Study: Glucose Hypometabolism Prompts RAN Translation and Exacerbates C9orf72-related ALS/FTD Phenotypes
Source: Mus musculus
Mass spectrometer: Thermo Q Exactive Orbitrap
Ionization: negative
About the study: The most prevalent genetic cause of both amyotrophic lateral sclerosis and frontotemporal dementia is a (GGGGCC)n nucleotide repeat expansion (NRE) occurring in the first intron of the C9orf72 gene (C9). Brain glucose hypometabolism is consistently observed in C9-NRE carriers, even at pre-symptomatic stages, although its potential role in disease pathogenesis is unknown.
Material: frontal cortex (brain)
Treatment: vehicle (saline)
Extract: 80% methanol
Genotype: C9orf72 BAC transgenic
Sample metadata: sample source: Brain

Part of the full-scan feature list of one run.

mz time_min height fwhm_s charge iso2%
348.912 14.81 5.4e4 17 - -
189.040 14.81 4.0e4 38 - -
119.030 14.81 2.6e4 24 - -
234.914 14.83 1.5e5 19 - -
330.901 14.83 1.3e5 19 1 -
246.062 14.83 1.2e5 9 - -
228.051 14.83 3.0e4 9 - -
335.902 14.83 2.0e4 83 - -
293.045 14.85 2.3e5 12 1 -
312.891 14.85 1.1e5 19 - -
119.039 14.85 3.5e4 62 - -
138.964 14.85 2.6e4 15 - -
254.920 14.85 2.5e4 41 - -
426.890 14.85 2.5e4 13 - -
175.946 14.85 2.3e4 20 - -
274.057 14.87 2.6e4 13 - -
128.040 14.87 2.1e4 25 - -
235.913 14.87 2.0e4 13 - -
139.970 14.90 7.6e4 13 - -
253.924 14.90 3.7e4 15 - -
390.869 14.90 2.1e4 16 - -
390.913 14.92 7.7e4 15 - -
408.879 14.92 2.5e4 17 - -
312.936 14.92 2.3e4 12 - -
468.890 14.92 2.2e4 9 - -
79.957 14.92 2.2e4 12 - -
307.080 14.94 7.6e4 22 - -
363.035 14.94 4.4e4 12 - -
254.884 14.94 2.1e4 16 - -
270.934 14.94 2.1e4 17 - -
328.044 14.96 5.3e4 11 - -
174.954 14.96 4.9e4 24 - -
125.900 14.98 4.8e4 11 - -
219.051 14.98 3.0e4 10 - -
119.030 14.98 2.9e4 42 - -
208.934 15.01 1.5e5 13 - -
210.931 15.01 5.5e4 13 - -
254.981 15.01 5.1e4 17 - -
241.086 15.01 3.9e4 14 - -
484.879 15.01 3.7e4 19 - -
310.902 15.01 3.6e4 17 - -
340.931 15.01 3.0e4 21 - -
180.981 15.01 2.5e4 30 - -
319.063 15.03 2.6e5 12 1 -
235.953 15.03 9.5e4 12 - -
173.957 15.03 7.1e4 24 - -
525.019 15.03 5.7e4 14 - -
200.986 15.03 4.9e4 14 - -
154.947 15.03 4.7e4 24 - -
308.072 15.03 3.4e4 21 - -
313.185 15.03 3.0e4 13 - -
407.902 15.03 2.4e4 29 - -
210.992 15.03 2.2e4 11 - -
313.931 15.03 2.0e4 7 - -
292.946 15.03 2.0e4 24 - -
358.054 15.05 1.1e5 10 - -
227.101 15.05 1.0e5 16 - -
232.924 15.05 6.9e4 20 - -
404.131 15.05 5.8e4 12 - -
265.057 15.05 3.1e4 14 - -
233.978 15.05 2.0e4 18 - -
135.020 15.07 2.1e4 20 - -
181.062 15.09 2.0e4 148 - -
159.066 15.11 5.2e4 260 - -
190.952 15.14 1.3e5 9 - -
125.900 15.14 4.0e4 13 - -
185.118 15.16 2.3e4 256 - -
137.036 15.18 9.9e4 230 - -
340.923 15.18 2.8e4 173 - -
232.988 15.18 2.3e4 10 - -
138.031 15.18 2.2e4 8 - -
137.003 15.20 1.7e5 85 - -
191.087 15.20 1.5e5 12 1 -
191.007 15.20 1.2e5 14 1 -
213.002 15.20 9.3e4 17 - -
191.004 15.20 7.6e4 14 - -
108.045 15.20 5.5e4 318 - -
310.978 15.20 5.1e4 17 - -
158.910 15.20 3.9e4 9 - -
405.028 15.20 3.3e4 10 - -
139.051 15.20 3.1e4 259 - -
112.015 15.20 2.7e4 239 - -
310.966 15.20 2.4e4 16 - -
112.999 15.22 2.4e5 23 - -
132.982 15.22 4.6e4 22 - -
273.022 15.22 4.3e4 17 - -
179.045 15.22 3.3e4 85 - -
180.030 15.22 2.1e4 252 - -
163.061 15.22 2.0e4 10 - -
273.010 15.24 8.2e4 19 - -
190.659 15.24 3.6e4 29 - -
191.384 15.24 3.5e4 21 - -
449.951 15.24 3.4e4 49 - -
332.960 15.24 2.9e4 16 - -
177.019 15.24 2.0e4 207 - -
293.997 15.27 2.2e5 45 1 -
450.948 15.27 1.4e5 52 - -
174.992 15.27 9.5e4 260 - -
288.988 15.27 2.9e4 12 - -
176.035 15.27 2.1e4 251 - -
116.035 15.29 3.0e5 142 - -
135.031 15.29 4.1e4 41 - -
160.061 15.29 2.6e4 314 - -
371.974 15.31 2.5e5 45 - -
191.034 15.31 7.0e4 40 - -
123.056 15.31 6.6e4 324 - -
125.900 15.31 4.6e4 14 - -
154.051 15.31 4.3e4 259 - -
125.044 15.31 4.0e4 262 - -
218.006 15.31 3.0e4 33 - -
250.986 15.31 2.8e4 12 - -
142.014 15.31 2.3e4 248 - -
178.051 15.31 2.1e4 140 - -
191.305 15.31 2.0e4 5 - -
98.025 15.33 1.1e5 139 - -
374.966 15.33 4.5e4 48 - -
138.031 15.33 2.5e4 140 - -
181.014 15.33 2.0e4 140 - -
190.950 15.35 1.7e5 31 1 -
373.971 15.35 1.3e5 50 - -
132.868 15.35 2.7e4 29 - -
408.890 15.35 2.6e4 10 - -
119.001 15.35 2.4e4 85 - -
175.024 15.37 2.6e5 14 1 -
115.040 15.37 2.3e5 133 - -
157.014 15.37 3.6e4 18 - -
83.025 15.37 3.2e4 259 - -
150.019 15.37 3.1e4 256 - -
451.948 15.37 3.0e4 45 - -
125.047 15.37 2.0e4 140 - -
270.102 15.39 2.1e5 304 - -
163.040 15.39 3.8e4 260 - -
187.025 15.39 2.9e4 17 - -
190.987 15.39 2.0e4 13 - -
135.031 15.42 4.1e4 10 - -
215.993 15.42 3.1e4 13 - -
422.087 15.44 1.7e5 11 1 -
126.031 15.44 1.0e5 128 - -
209.008 15.44 3.0e4 14 - -
223.024 15.44 3.0e4 15 - -
191.043 15.44 2.8e4 33 - -
293.063 15.44 2.8e4 20 - -
143.046 15.44 2.1e4 255 - -
172.061 15.46 2.4e4 137 - -
163.015 15.46 2.1e4 32 - -
111.020 15.48 2.9e5 144 - -
127.004 15.48 7.1e4 170 - -
115.040 15.50 2.2e5 11 - -
484.048 15.50 1.4e5 14 1 -
131.082 15.50 1.3e5 20 - -
260.513 15.50 4.2e4 15 - -
141.055 15.50 2.3e4 137 - -
145.087 15.50 2.2e4 131 - -
157.062 15.52 2.6e4 9 - -
174.101 15.54 3.5e4 19 - -
636.178 15.54 3.0e4 10 - -
337.110 15.54 2.9e4 22 - -
203.023 15.54 2.0e4 226 - -
255.107 15.56 1.3e5 23 1 -
308.507 15.56 7.0e4 19 - -
271.081 15.56 4.1e4 19 - -
131.035 15.58 1.9e5 140 - -
269.518 15.58 8.1e4 17 - -
318.511 15.58 2.7e4 13 - -
113.061 15.58 2.5e4 259 - -
88.040 15.61 1.7e5 141 - -
130.051 15.61 1.6e5 127 - -
190.948 15.61 9.4e4 19 - -
125.900 15.61 4.4e4 19 - -
135.031 15.61 3.8e4 11 - -
159.030 15.61 3.3e4 139 - -
192.066 15.61 2.1e4 126 - -
320.978 15.65 2.9e5 13 1 -
159.985 15.65 1.2e5 13 - -
386.033 15.65 4.0e4 14 - -
171.020 15.65 2.9e4 13 - -
161.035 15.65 2.5e4 141 - -
191.088 15.67 1.1e5 9 - -
342.960 15.67 3.3e4 17 - -
208.976 15.67 2.6e4 13 - -
87.020 15.69 4.3e4 263 - -
231.992 15.69 3.7e4 21 - -
295.996 15.71 3.4e4 26 - -
99.045 15.73 2.7e4 301 - -
158.910 15.73 2.1e4 53 - -
330.901 15.76 3.5e4 29 - -
307.080 15.76 2.9e4 65 - -
88.012 15.76 2.1e4 173 - -
205.072 15.78 2.8e4 142 - -
406.902 15.80 1.5e5 132 1 -
338.988 15.80 8.1e4 18 - -
161.009 15.80 7.8e4 17 - -
89.027 15.80 2.5e4 13 - -
154.965 15.82 2.0e5 21 - -
135.031 15.82 3.3e4 13 - -
89.047 15.84 2.0e4 13 - -
252.924 15.87 9.1e4 36 - -
125.900 15.87 4.1e4 14 - -
312.891 15.87 2.8e4 27 - -
234.913 15.89 3.8e4 34 - -
262.953 15.89 2.8e4 33 - -
191.012 15.91 1.1e5 20 - -
223.025 15.93 3.1e4 13 - -
109.029 15.93 3.0e4 256 - -
432.126 15.93 2.8e4 16 - -
408.890 15.93 2.3e4 21 - -
484.879 15.95 3.7e4 37 - -
125.900 15.95 3.1e4 8 - -
240.870 15.95 2.5e4 15 - -
116.983 15.98 6.4e4 37 - -
119.030 15.98 2.9e4 36 - -
404.131 16.00 6.2e4 16 1 -
216.981 16.00 4.8e4 16 - -
213.026 16.00 4.3e4 185 - -
521.983 16.00 3.6e4 33 - -
209.030 16.02 2.5e4 82 - -
119.030 16.09 3.2e4 23 - -
390.115 16.11 2.7e4 17 - -
579.027 16.13 6.6e4 16 - -
135.031 16.13 3.5e4 82 - -
189.004 16.13 2.8e4 15 - -
159.102 16.13 2.4e4 255 - -
133.052 16.13 2.1e4 33 - -
289.010 16.15 2.0e4 9 - -
125.900 16.18 3.4e4 21 - -
191.091 16.18 3.1e4 11 - -
260.975 16.20 5.1e4 118 - -
119.039 16.20 3.9e4 108 - -
152.046 16.22 2.0e4 112 - -
119.001 16.24 2.3e4 51 - -
237.007 16.27 2.9e5 13 1 -
85.029 16.27 2.4e5 15 - -
133.014 16.27 1.7e5 140 - -
126.056 16.29 2.6e4 261 - -
123.028 16.36 2.0e4 190 - -
197.009 16.38 2.6e4 58 - -
141.011 16.40 2.6e4 45 - -
145.014 16.40 2.3e4 137 - -
248.023 16.42 4.6e4 34 - -
181.009 16.45 8.7e4 104 - -
114.936 16.45 6.5e4 5 - -
119.030 16.47 3.4e4 23 - -
206.997 16.47 3.1e4 12 - -
119.069 16.51 2.3e4 63 - -
111.028 16.54 2.5e4 121 - -
391.908 16.54 2.2e4 68 - -
144.975 16.54 2.0e4 91 - -
209.934 16.56 2.4e4 93 - -
208.934 16.58 2.3e5 100 - -
210.931 16.58 9.0e4 97 - -
100.985 16.60 5.1e4 107 - -
370.868 16.60 2.0e4 105 - -
158.993 16.63 6.2e4 14 - -
125.900 16.63 4.3e4 26 - -
288.909 16.63 2.6e4 84 - -
232.924 16.65 2.5e5 87 - -
173.957 16.65 1.8e5 100 1 -
310.902 16.65 7.0e4 101 - -
204.970 16.65 3.5e4 92 - -
119.031 16.65 3.3e4 31 - -
292.891 16.65 3.2e4 104 - -
292.946 16.67 8.8e4 84 - -
142.996 16.67 6.7e4 109 - -
233.978 16.67 4.8e4 97 - -
254.961 16.67 2.2e4 121 - -
234.921 16.69 2.6e4 84 - -
286.974 16.69 2.5e4 92 - -
223.020 16.74 1.7e5 104 - -
114.936 16.74 6.7e4 53 - -
286.912 16.76 5.9e4 91 - -
179.035 16.76 4.2e4 247 - -
150.056 16.76 3.8e4 259 - -
125.900 16.76 3.2e4 16 - -
223.025 16.76 2.2e4 20 - -
310.956 16.78 2.1e4 75 - -
139.007 16.81 2.7e4 109 - -
263.012 16.83 4.3e4 96 - -
119.031 16.85 2.1e4 10 - -
141.012 16.85 2.0e4 26 - -
387.026 16.90 3.6e4 83 - -
313.931 16.92 1.4e5 75 - -
154.947 16.92 1.2e5 101 - -
174.954 16.92 1.2e5 101 - -
236.953 16.92 3.7e4 72 - -
305.023 16.97 7.0e4 93 - -
282.957 16.99 4.2e4 110 - -
119.039 17.06 3.8e4 77 - -
364.960 17.06 2.8e4 97 - -
125.900 17.06 2.3e4 15 - -
128.040 17.06 2.0e4 76 - -
100.004 17.08 6.2e4 318 - -
122.033 17.08 3.2e4 301 - -
237.004 17.12 2.6e4 18 - -
143.021 17.15 3.8e4 95 - -
116.972 17.19 4.4e4 101 - -
314.930 17.19 2.8e4 65 - -
209.009 17.21 2.6e5 14 1 -
246.981 17.21 5.6e4 97 - -
210.992 17.21 3.6e4 12 - -
125.900 17.21 2.9e4 14 - -
345.015 17.24 2.6e4 81 - -
237.124 17.26 5.8e4 135 - -
234.976 17.26 3.5e4 103 - -
488.905 17.26 2.1e4 72 - -
142.020 17.28 2.0e5 103 - -
94.030 17.28 8.0e4 323 - -
119.001 17.31 2.2e4 57 - -
99.009 17.35 1.2e5 118 - -
120.035 17.35 8.4e4 290 - -
127.001 17.35 2.8e4 97 - -
141.011 17.37 3.1e4 69 - -
239.140 17.37 3.1e4 126 - -
119.030 17.37 2.9e4 20 - -
350.860 17.40 5.5e4 72 1 -
274.880 17.40 2.6e4 76 - -
534.887 17.40 2.0e4 99 - -
117.929 17.42 3.1e4 71 - -
89.027 17.42 2.5e4 20 - -
434.928 17.42 2.4e4 95 - -
141.012 17.42 2.4e4 27 - -
136.040 17.44 8.4e4 330 - -
328.925 17.44 7.7e4 169 1 -
119.031 17.44 2.9e4 15 - -
452.939 17.44 2.5e4 54 - -
220.082 17.44 2.0e4 140 - -
133.052 17.44 2.0e4 20 - -
112.999 17.46 2.3e5 121 - -
250.947 17.46 4.0e4 124 - -
172.970 17.46 4.0e4 101 - -
388.892 17.46 3.1e4 56 - -
148.033 17.46 2.2e4 128 - -
263.035 17.49 1.2e5 121 - -
391.021 17.49 4.4e4 169 - -
291.027 17.49 3.2e4 84 - -
162.983 17.49 2.8e4 49 - -
334.969 17.49 2.0e4 99 - -
115.040 17.51 2.2e5 113 1 -
195.906 17.51 1.8e5 69 - -
302.052 17.51 1.0e5 9 1 -
196.903 17.51 4.2e4 65 - -
202.943 17.51 4.1e4 34 - -
233.924 17.51 4.0e4 81 - -
229.954 17.51 3.7e4 30 - -
125.900 17.51 3.0e4 9 - -
342.044 17.51 2.6e4 11 - -
315.927 17.51 2.0e4 75 - -
204.938 17.53 2.0e4 107 - -
